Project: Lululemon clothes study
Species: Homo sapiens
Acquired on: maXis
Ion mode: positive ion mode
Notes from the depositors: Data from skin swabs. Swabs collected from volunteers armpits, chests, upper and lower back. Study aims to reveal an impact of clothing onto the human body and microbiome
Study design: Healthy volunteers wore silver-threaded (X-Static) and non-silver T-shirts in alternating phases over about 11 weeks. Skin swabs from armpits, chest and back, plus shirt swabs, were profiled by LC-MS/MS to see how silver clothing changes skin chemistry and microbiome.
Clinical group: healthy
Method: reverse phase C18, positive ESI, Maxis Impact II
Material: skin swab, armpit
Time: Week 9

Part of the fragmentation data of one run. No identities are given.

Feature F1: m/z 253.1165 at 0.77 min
253.118:100 236.088:10 234.944:11 234.839:11 234.140:11 212.145:7 203.169:7 200.081:10 195.045:12 193.090:10 192.139:9 177.097:7 177.065:8 169.856:7 139.053:10 123.087:10 121.026:12 97.070:10

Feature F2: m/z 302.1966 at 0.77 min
302.197:100 297.030:15 271.174:21 241.019:21 232.139:22 218.990:15 217.055:24 202.109:13 174.107:19 169.101:28 167.067:19 163.073:15 158.094:19 142.120:19 131.058:18 128.106:20 103.077:16 102.092:34

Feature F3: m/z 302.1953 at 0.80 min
302.193:100 287.089:18 285.236:20 284.161:20 283.225:16 267.161:19 261.115:37 254.827:17 245.074:19 216.167:27 203.053:20 202.107:49 191.108:22 162.082:31 157.080:19 129.105:25 123.119:31 102.091:54

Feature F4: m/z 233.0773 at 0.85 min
233.076:100 217.072:18 216.120:16 216.058:12 205.038:16 186.127:14 163.070:16 162.968:24 144.098:13 141.059:14 139.048:16 137.057:14 133.088:19 133.035:15 132.031:29 125.110:18 101.061:18 85.026:19

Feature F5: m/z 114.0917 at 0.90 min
114.093:100 113.060:16

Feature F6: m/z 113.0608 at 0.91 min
113.108:55 113.060:68 112.926:100 112.039:87

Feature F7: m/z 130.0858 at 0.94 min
130.085:100 113.057:17 111.042:16

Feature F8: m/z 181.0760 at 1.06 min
181.074:100 177.983:8 163.102:12 163.077:8 159.967:10 157.977:13 153.957:10 139.073:13 135.069:10 113.967:9 103.071:14

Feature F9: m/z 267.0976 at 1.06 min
267.101:100 257.009:10 251.180:18 250.099:32 250.073:13 249.228:18 249.146:12 249.095:17 239.059:13 220.060:13 218.027:18 213.083:11 205.980:10 192.114:13 189.130:22 187.000:13 122.101:14 95.067:14

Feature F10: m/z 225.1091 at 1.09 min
225.110:100 207.142:23 196.787:23 191.143:14 167.072:22 143.107:24 141.954:19 95.016:26 82.074:19

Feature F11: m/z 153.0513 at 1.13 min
153.053:100 125.059:18 111.082:18 95.051:22

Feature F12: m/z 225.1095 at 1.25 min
225.108:100 222.953:19 209.153:26 207.107:29 206.080:19 200.975:31 189.013:28 179.981:14 177.975:19 170.019:20 169.028:30 165.090:19 159.967:21 148.999:13 137.097:26 133.069:24 127.074:20

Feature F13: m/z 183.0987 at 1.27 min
183.099:100 177.967:18 165.095:10 160.088:5 160.045:7 159.968:9 159.902:10 156.137:10 140.051:8 137.055:10 123.045:12 122.042:21 112.956:8 93.077:7

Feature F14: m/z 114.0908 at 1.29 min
114.091:100 85.058:23

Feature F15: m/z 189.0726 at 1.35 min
189.070:80 172.126:39 170.222:16 170.060:26 162.009:36 161.082:28 160.070:26 155.115:30 148.161:30 147.059:41 146.061:100 144.080:57 138.992:24 118.059:39 117.071:41 114.087:51 113.908:30 111.080:32

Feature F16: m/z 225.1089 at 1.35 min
225.109:33 209.808:9 209.196:17 209.148:23 207.142:21 207.025:19 191.146:17 191.102:17 189.169:34 185.085:10 181.103:21 167.110:17 163.070:23 152.060:18 114.093:100

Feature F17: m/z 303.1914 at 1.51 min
303.193:100 285.182:31 285.085:29 284.228:19 276.042:22 245.066:22 217.084:22 191.069:24 189.092:25 181.046:18 173.068:20 172.103:27 172.071:29 171.117:22 152.048:19 137.062:26 133.106:27 116.071:38

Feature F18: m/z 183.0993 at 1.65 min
183.098:100 177.981:8 167.077:11 166.989:8 166.103:11 165.090:8 160.969:10 159.967:11 157.141:10 150.962:9 141.957:11 138.094:18 137.020:9 131.975:11 131.958:8 122.102:10 108.956:11 97.064:9

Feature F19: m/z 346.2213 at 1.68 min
346.223:100 344.136:12 318.108:15 302.089:14 299.065:16 291.196:18 285.135:12 284.107:20 269.104:14 268.135:13 201.079:12 195.062:16 194.112:13 175.099:12 159.099:12 123.119:19 123.087:15 102.092:26

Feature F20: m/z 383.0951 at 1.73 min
383.097:100 367.346:21 367.274:25 365.048:19 336.090:23 301.073:25 290.361:19 269.069:19 252.974:19 249.165:19 225.096:18 213.109:16 195.063:20 193.109:17 181.052:22 169.093:17 136.075:23 114.093:25

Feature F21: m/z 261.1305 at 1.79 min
261.131:100 259.098:12 258.944:9 245.204:9 227.130:11 221.078:9 214.110:9 206.149:9 197.112:11 189.092:11 188.045:10 177.094:11 165.095:10 162.966:10 154.128:14 139.112:10 129.096:14 99.048:9

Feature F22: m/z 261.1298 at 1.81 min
261.130:100 245.077:9 242.171:9 235.083:6 228.173:12 227.082:8 225.186:9 225.163:21 225.112:12 215.047:11 215.026:20 209.130:11 188.072:12 183.097:9 157.046:12 153.133:13 123.085:14 79.057:13

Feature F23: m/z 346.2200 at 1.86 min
346.222:100 330.194:5 272.164:6 265.020:6 260.016:6 246.078:7 233.084:6 230.108:7 224.070:9 205.035:6 185.169:8 183.099:5 183.080:9 178.044:6 144.136:5 123.111:5 114.074:5 102.092:21

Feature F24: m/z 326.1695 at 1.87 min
307.115:69 300.023:100 281.174:94 272.138:92 247.142:75 245.104:75 237.093:75 236.085:94 233.157:100 209.087:75 187.041:72 181.044:81 168.082:86 163.060:72 159.084:94 156.077:86 152.102:81 114.091:89

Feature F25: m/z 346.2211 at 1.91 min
346.224:100 330.165:21 329.156:25 321.123:22 313.218:28 274.162:18 265.147:19 242.083:23 213.039:26 191.025:17 190.151:19 184.165:19 163.098:23 134.990:18 131.131:21 123.118:26 102.095:29 96.052:21

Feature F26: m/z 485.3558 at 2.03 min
485.360:100 483.143:4 439.178:4 432.503:4 413.098:4 303.200:9 302.198:22 283.153:16 283.118:14 279.078:4 268.139:5 254.109:5 223.090:4 184.184:4 128.102:4 123.120:4 113.070:5 102.091:36

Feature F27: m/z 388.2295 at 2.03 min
371.096:15 360.191:16 351.195:16 345.061:16 341.176:14 303.063:16 271.089:14 236.064:23 227.094:15 221.078:14 219.128:18 213.100:17 195.045:18 190.104:16 189.139:15 188.129:100 142.120:28 115.110:14

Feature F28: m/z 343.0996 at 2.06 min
329.181:23 319.050:23 309.108:24 270.122:26 267.100:43 259.054:29 249.144:27 233.036:23 225.085:23 211.075:35 207.065:38 199.074:28 188.139:22 181.050:100 166.095:30 163.074:32 153.095:23 116.074:23

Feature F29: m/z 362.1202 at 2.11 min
346.991:19 308.684:20 291.095:20 276.125:20 231.145:18 231.051:22 225.165:22 210.076:68 209.159:20 193.049:100 181.081:22 181.049:47 180.987:24 176.102:18 168.077:28 167.069:35 163.078:32 156.112:23

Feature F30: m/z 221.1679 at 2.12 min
221.167:100 211.076:15 204.144:12 203.152:11 203.129:33 202.145:10 201.003:10 191.080:14 176.060:16 160.103:11 147.101:9 141.014:9 134.097:21 127.072:14 110.100:11 102.092:14 95.084:13 79.052:12
